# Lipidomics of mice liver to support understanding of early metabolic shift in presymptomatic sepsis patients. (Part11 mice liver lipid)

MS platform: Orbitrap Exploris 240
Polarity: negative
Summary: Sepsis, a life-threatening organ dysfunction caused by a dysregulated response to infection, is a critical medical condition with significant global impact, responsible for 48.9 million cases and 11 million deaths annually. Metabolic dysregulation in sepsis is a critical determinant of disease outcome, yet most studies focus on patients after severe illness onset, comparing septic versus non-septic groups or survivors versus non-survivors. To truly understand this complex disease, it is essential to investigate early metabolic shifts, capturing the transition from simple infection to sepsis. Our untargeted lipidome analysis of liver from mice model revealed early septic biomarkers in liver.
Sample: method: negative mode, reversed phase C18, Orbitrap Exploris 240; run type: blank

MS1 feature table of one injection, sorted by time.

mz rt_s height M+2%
227.496 600 2.4e4 -
328.881 600 4.0e4 -
452.863 601 3.1e4 -
329.085 601 2.5e4 -
362.935 602 4.2e4 -
260.983 602 3.2e4 -
728.749 602 3.1e4 -
418.072 602 2.7e4 -
650.799 603 3.7e4 -
265.889 603 3.4e4 -
230.766 603 3.1e4 -
590.834 603 2.8e4 -
515.837 603 2.5e4 -
414.881 605 3.5e4 -
758.765 605 3.4e4 -
842.733 605 3.4e4 -
217.850 605 3.1e4 -
509.880 605 2.7e4 -
374.845 605 2.6e4 -
201.802 606 5.1e4 -
587.837 606 3.8e4 -
262.858 606 3.0e4 -
381.859 606 2.6e4 -
692.781 606 2.5e4 -
246.965 607 3.1e4 -
616.840 607 3.0e4 -
465.247 607 2.8e4 -
598.854 607 2.7e4 -
344.884 607 2.6e4 -
315.965 608 5.0e4 -
219.863 608 5.0e4 -
307.936 608 5.0e4 -
366.909 608 4.9e4 -
271.921 608 4.8e4 -
273.827 608 4.7e4 -
550.797 608 4.6e4 -
433.871 608 4.5e4 -
231.871 608 4.4e4 -
275.824 608 4.3e4 -
427.858 608 4.3e4 -
